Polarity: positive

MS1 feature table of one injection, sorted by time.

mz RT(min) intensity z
464.414 13.53 8.1e0 -
539.185 13.54 3.3e1 -
145.953 13.54 2.5e1 -
541.186 13.54 1.6e1 -
140.995 13.55 3.5e1 -
340.361 13.55 9.1e0 -
143.956 13.56 5.0e1 -
223.984 13.56 2.3e1 -
100.954 13.56 1.3e1 -
143.067 13.56 9.7e0 -
146.975 13.56 9.1e0 -
113.014 13.56 3.0e1 -
186.983 13.56 2.2e1 -
113.964 13.57 2.2e1 -
157.084 13.58 2.3e1 -
312.262 13.59 3.4e1 -
465.264 13.60 5.8e1 -
399.304 13.60 1.5e1 -
302.975 13.61 1.7e1 -
128.946 13.61 1.0e1 -
578.556 13.61 8.1e0 -
137.963 13.62 1.4e1 -
527.232 13.62 1.0e1 -
241.878 13.63 1.9e1 -
158.965 13.65 2.5e1 -
443.325 13.66 2.7e1 -
117.957 13.66 1.1e1 -
157.080 13.67 2.2e1 -
466.262 13.67 1.4e1 -
182.964 13.67 3.6e1 -
457.219 13.67 8.1e0 -
337.266 13.68 1.8e1 -
450.402 13.68 9.1e0 -
101.006 13.69 1.2e1 -
443.334 13.71 2.0e1 -
506.255 13.72 2.3e1 -
156.989 13.72 1.3e1 -
664.643 13.72 1.0e1 -
184.983 13.72 6.7e1 -
145.948 13.72 2.3e1 -
447.245 13.73 4.3e1 -
154.969 13.73 1.7e1 -
117.961 13.73 1.3e1 -
465.254 13.74 6.4e1 -
243.884 13.74 3.4e1 -
290.606 13.74 1.5e1 -
137.965 13.74 1.0e1 -
111.521 13.76 4.7e1 -
539.191 13.76 4.3e1 -
100.011 13.76 2.0e1 -
178.997 13.76 1.1e1 -
143.071 13.76 1.0e1 -
578.550 13.76 8.7e0 -
312.256 13.77 3.7e1 -
465.262 13.78 5.2e1 -
245.879 13.78 2.3e1 -
270.101 13.78 1.6e1 -
552.542 13.78 1.3e1 -
302.978 13.78 1.9e1 -
101.011 13.78 9.1e0 -
125.965 13.79 1.1e1 -
140.993 13.80 4.7e1 -
751.519 13.80 1.4e1 -
128.951 13.80 1.1e1 -
143.957 13.81 6.1e1 -
297.233 13.81 1.2e1 -
536.519 13.81 1.0e1 -
473.340 13.81 1.0e1 -
648.621 13.81 8.1e0 -
795.554 13.82 1.2e1 -
313.903 13.82 8.7e0 -
113.013 13.83 3.7e1 -
101.503 13.83 1.2e1 -
184.983 13.83 6.1e1 -
101.068 13.83 2.3e1 -
241.885 13.83 2.3e1 -
527.225 13.84 9.4e0 -
138.974 13.85 1.7e1 -
128.957 13.86 8.4e0 -
634.617 13.86 8.1e0 -
447.241 13.87 2.7e1 -
223.985 13.88 2.6e1 -
157.085 13.88 1.9e1 -
592.562 13.88 1.4e1 -
145.953 13.89 2.6e1 -
101.009 13.89 1.7e1 -
443.334 13.89 1.3e1 -
243.880 13.91 3.6e1 -
464.421 13.91 1.2e1 -
449.369 13.91 9.5e0 -
223.989 13.92 2.6e1 -
113.962 13.92 1.8e1 -
620.595 13.92 1.0e1 -
158.960 13.93 2.1e1 -
101.507 13.93 1.3e1 -
580.581 13.93 1.2e1 -
311.261 13.94 2.3e1 -
144.988 13.94 1.2e1 -
101.072 13.95 1.9e1 -
183.963 13.95 9.1e0 -
143.960 13.96 6.6e1 -
355.280 13.96 1.6e1 -
594.614 13.96 1.1e1 -
137.961 13.96 1.1e1 -
546.485 13.96 9.1e0 -
291.891 13.97 1.0e1 -
142.989 13.98 2.4e1 -
531.385 13.98 1.3e1 -
243.883 14.00 4.7e1 -
140.991 14.00 4.1e1 -
165.987 14.00 1.7e1 -
570.458 14.00 1.2e1 -
182.960 14.01 4.6e1 -
284.909 14.02 2.2e1 -
538.525 14.02 1.2e1 -
575.427 14.02 1.1e1 -
100.012 14.03 1.9e1 -
464.413 14.03 1.3e1 -
115.962 14.04 3.0e1 -
607.602 14.04 1.0e1 -
224.991 14.04 9.1e0 -
138.984 14.05 1.3e1 -
524.507 14.06 1.0e1 -
186.977 14.07 3.7e1 -
141.984 14.07 3.7e1 -
100.957 14.07 8.1e0 -
485.102 14.08 4.6e1 -
271.093 14.08 9.1e0 -
223.986 14.09 2.9e1 -
490.429 14.09 1.2e1 -
602.555 14.09 9.1e0 -
560.510 14.11 1.1e1 -
644.583 14.11 1.1e1 -
182.964 14.12 4.1e1 -
145.956 14.12 3.3e1 -
154.967 14.12 2.1e1 -
486.118 14.12 2.0e1 -
143.958 14.13 5.8e1 -
145.954 14.13 3.2e1 -
100.011 14.13 2.2e1 -
138.973 14.13 1.7e1 -
540.545 14.15 1.2e1 -
526.414 14.15 1.2e1 -
512.515 14.15 8.1e0 -
531.388 14.16 2.0e1 -
568.575 14.16 1.4e1 -
465.260 14.16 6.3e1 -
466.258 14.16 1.7e1 -
245.887 14.17 2.0e1 -
582.596 14.17 1.1e1 -
102.032 14.17 8.8e0 -
157.085 14.18 2.2e1 -
279.226 14.18 1.9e1 -
183.960 14.18 9.1e0 -
462.415 14.18 8.1e0 -
492.464 14.19 1.8e1 -
480.446 14.19 1.7e1 -
524.505 14.19 1.4e1 -
636.618 14.19 1.1e1 -
632.609 14.19 1.1e1 -
539.192 14.20 2.8e1 -
156.996 14.20 1.1e1 -
178.989 14.20 1.0e1 -
608.611 14.20 1.0e1 -
143.067 14.20 1.0e1 -
648.609 14.21 8.1e0 -
128.948 14.21 8.1e0 -
145.952 14.22 2.5e1 -
622.613 14.22 1.1e1 -
100.958 14.22 1.0e1 -
186.976 14.23 3.6e1 -
619.592 14.23 1.2e1 -
184.984 14.24 6.2e1 -
399.306 14.24 1.7e1 -
117.963 14.24 1.4e1 -
313.275 14.24 1.4e1 -
574.515 14.24 1.0e1 -
140.995 14.25 4.4e1 -
311.253 14.25 2.7e1 -
636.638 14.26 1.7e1 -
454.412 14.26 1.0e1 -
141.982 14.27 4.4e1 -
564.531 14.27 1.2e1 -
114.013 14.27 1.1e1 -
156.988 14.27 1.0e1 -
128.954 14.27 9.3e0 -
553.539 14.27 8.1e0 -
137.962 14.27 1.4e1 -
594.583 14.28 1.7e1 -
110.018 14.28 1.6e1 -
143.061 14.28 1.5e1 -
452.418 14.28 1.4e1 -
538.522 14.28 1.3e1 -
466.432 14.29 2.4e1 -
547.486 14.29 1.0e1 -
467.445 14.29 1.0e1 -
125.967 14.29 1.0e1 -
241.886 14.30 2.6e1 -
466.266 14.30 2.0e1 -
578.551 14.32 2.0e1 -
